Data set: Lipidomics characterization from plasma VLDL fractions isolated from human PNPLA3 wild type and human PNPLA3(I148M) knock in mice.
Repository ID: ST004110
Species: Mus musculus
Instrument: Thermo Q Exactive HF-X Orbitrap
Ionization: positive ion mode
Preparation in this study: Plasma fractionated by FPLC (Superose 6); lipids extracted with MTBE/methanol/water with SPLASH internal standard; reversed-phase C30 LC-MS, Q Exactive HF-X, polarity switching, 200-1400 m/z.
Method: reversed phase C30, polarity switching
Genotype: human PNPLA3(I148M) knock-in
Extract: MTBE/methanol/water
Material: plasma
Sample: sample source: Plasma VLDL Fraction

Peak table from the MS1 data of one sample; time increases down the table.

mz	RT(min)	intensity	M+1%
302.2335	22.79	1.8e5	-
716.6312	22.79	1.7e5	-
211.1691	22.79	1.7e5	-
577.5704	22.79	1.7e5	-
272.1855	22.79	1.4e5	-
229.1194	22.79	1.3e5	-
420.3320	22.80	3.3e5	-
319.2842	22.80	2.9e5	-
637.6248	22.80	2.8e5	-
327.3017	22.80	2.5e5	-
542.4268	22.80	2.4e5	-
369.2253	22.80	2.3e5	-
408.3321	22.80	2.2e5	-
360.1804	22.80	2.1e5	-
509.4744	22.80	2.1e5	-
577.5121	22.80	2.0e5	-
567.4916	22.80	1.7e5	-
201.0757	22.80	1.5e5	-
265.0034	22.80	1.5e5	-
771.6721	22.80	1.4e5	-
267.2793	22.80	1.3e5	-
591.5659	22.80	1.3e5	-
219.0862	22.81	3.5e5	-
723.5116	22.81	3.4e5	56
354.3365	22.81	3.4e5	-
294.1551	22.81	2.9e5	-
286.2375	22.81	2.2e5	-
384.3471	22.81	2.2e5	-
440.3851	22.81	1.6e5	-
201.1234	22.81	1.2e5	-
364.3421	22.83	3.5e5	-
960.8957	22.83	3.0e5	59
452.3580	22.83	1.9e5	-
261.1961	22.83	1.8e5	-
549.4815	22.83	1.7e5	-
510.4046	22.84	3.1e5	-
838.8225	22.84	2.7e5	-
294.9389	22.84	2.4e5	-
875.7558	22.84	2.4e5	-
466.3766	22.84	1.4e5	-
319.1724	22.86	3.8e5	-
785.6884	22.86	3.0e5	-
373.1832	22.86	2.0e5	-
432.2805	22.86	2.0e5	-
263.0814	22.86	1.8e5	-
430.3642	22.86	1.7e5	-
1022.1026	22.86	1.7e5	-
288.1301	22.86	1.6e5	-
571.4612	22.86	1.5e5	-
547.2890	22.87	2.3e5	-
335.9782	22.87	1.9e5	-
365.1922	22.89	1.8e5	-
357.1518	22.89	1.6e5	-
301.1262	22.89	1.5e5	-
1050.1330	22.89	1.3e5	-
745.7543	22.90	1.6e5	-
263.1866	22.90	1.3e5	-
251.1252	22.92	1.8e5	-
744.6746	22.92	1.6e5	-
341.2297	22.93	1.6e5	-
757.6931	22.93	1.4e5	-
934.8801	22.95	3.1e5	78
343.2457	22.95	1.8e5	-
235.1175	22.95	1.6e5	-
304.1210	22.95	1.6e5	-
563.5339	22.96	1.8e5	-
249.1331	22.96	1.5e5	-
994.0711	22.96	1.4e5	-
320.1463	22.96	1.4e5	-
252.1086	22.98	1.6e5	-
268.1020	22.99	2.8e5	-
740.5778	22.99	1.7e5	-
245.1608	22.99	1.5e5	-
323.1825	22.99	1.4e5	-
254.1611	23.01	1.4e5	-
230.1241	23.02	1.9e5	-
830.7099	23.02	1.7e5	-
245.1361	23.02	1.6e5	-
278.1600	23.02	1.4e5	-
218.1081	23.02	1.2e5	-
263.1115	23.04	1.2e5	-
255.2067	23.05	1.2e5	-
908.8642	23.07	3.6e5	58
204.1240	23.07	1.9e5	-
419.3149	23.07	1.5e5	-
801.4946	23.07	1.5e5	-
291.2539	23.07	1.4e5	-
329.2447	23.07	1.2e5	-
725.6882	23.08	2.1e5	-
320.2558	23.08	1.8e5	-
255.2178	23.08	1.7e5	-
407.3347	23.08	1.6e5	-
210.0850	23.08	1.5e5	-
509.4748	23.08	1.3e5	-
918.8858	23.10	2.6e5	69
332.1489	23.10	2.0e5	-
275.1466	23.10	1.8e5	-
430.3641	23.10	1.5e5	-
279.1575	23.10	1.5e5	-
522.5086	23.10	1.3e5	-
364.3054	23.10	1.3e5	-
243.1703	23.10	1.1e5	-
268.1398	23.11	1.8e5	-
283.1873	23.11	1.8e5	-
293.1721	23.11	1.5e5	-
440.3139	23.12	1.9e5	-
524.3672	23.12	1.8e5	-
447.3451	23.12	1.4e5	-
248.1120	23.15	2.0e5	-
335.2188	23.15	1.4e5	-
421.3644	23.17	1.6e5	-
533.5407	23.17	1.5e5	-
990.8658	23.18	1.8e5	-
249.1329	23.18	1.6e5	-
859.7623	23.18	1.6e5	-
297.1922	23.18	1.5e5	-
322.2720	23.18	1.5e5	-
257.1143	23.18	1.3e5	-
242.1247	23.18	1.2e5	-
689.6433	23.18	1.2e5	-
775.6940	23.20	1.4e5	-
270.1559	23.20	1.1e5	-
638.6272	23.21	1.7e5	-
378.3212	23.21	1.7e5	-
288.1301	23.21	1.4e5	-
364.3053	23.21	1.2e5	-
295.1380	23.21	1.2e5	-
892.8701	23.23	3.9e5	65
222.1348	23.23	1.9e5	-
384.3472	23.23	1.6e5	-
224.1500	23.23	1.4e5	-
420.3317	23.23	1.4e5	-
310.1121	23.23	1.3e5	-
466.3762	23.23	1.3e5	-
761.6709	23.24	2.9e5	-
249.0957	23.24	1.4e5	-
204.1343	23.24	1.4e5	-
271.1764	23.26	1.7e5	-
320.1464	23.27	1.4e5	-
339.2505	23.27	1.2e5	-
279.1438	23.29	2.0e5	-
224.8668	23.29	1.7e5	-
969.8901	23.30	2.1e5	-
725.6877	23.30	2.0e5	-
740.7014	23.30	1.6e5	-
547.2889	23.30	1.6e5	-
270.1559	23.30	1.3e5	-
323.2440	23.30	1.3e5	-
1154.1533	23.31	2.0e5	85
1049.1304	23.31	1.8e5	-
571.4614	23.31	1.6e5	-
830.7099	23.31	1.6e5	-
240.1529	23.31	1.3e5	-
361.2328	23.31	1.3e5	-
769.6928	23.33	1.9e5	-
339.2138	23.33	1.8e5	-
267.1434	23.33	1.7e5	-
309.1533	23.33	1.7e5	-
263.1115	23.33	1.3e5	-
337.1044	23.34	3.5e5	-
233.1010	23.34	1.4e5	-
600.4683	23.34	1.3e5	-
798.7195	23.34	1.2e5	-
965.0365	23.36	1.8e5	-
866.8542	23.36	1.8e5	-
815.7177	23.36	1.7e5	-
365.2294	23.36	1.2e5	-
477.4781	23.37	1.5e5	-
453.3252	23.39	1.6e5	-
1071.9395	23.39	1.6e5	-
994.0714	23.39	1.4e5	-
211.0964	23.39	1.4e5	-
209.1649	23.40	1.7e5	-
343.2345	23.40	1.1e5	-
293.1969	23.42	1.8e5	-
335.9782	23.43	1.5e5	-
1155.1556	23.43	1.5e5	-
551.2407	23.45	3.4e5	-
283.0802	23.45	3.2e5	-
483.2720	23.45	2.0e5	-
338.2174	23.45	1.9e5	-
293.1721	23.45	1.7e5	-
264.1810	23.45	1.5e5	-
266.2228	23.45	1.5e5	-
235.1915	23.45	1.4e5	-
380.2772	23.45	1.2e5	-
266.1727	23.46	3.3e5	-
735.6378	23.46	2.0e5	-
740.7013	23.46	1.7e5	-
275.1465	23.46	1.6e5	-
343.2455	23.46	1.6e5	-
310.1123	23.46	1.4e5	-
210.0850	23.47	1.9e5	-
212.1395	23.47	1.9e5	-
325.2598	23.47	1.6e5	-
291.2538	23.47	1.4e5	-
665.5990	23.49	3.0e5	-
1021.0992	23.49	2.4e5	-
371.1021	23.49	1.6e5	-
638.6276	23.49	1.6e5	-
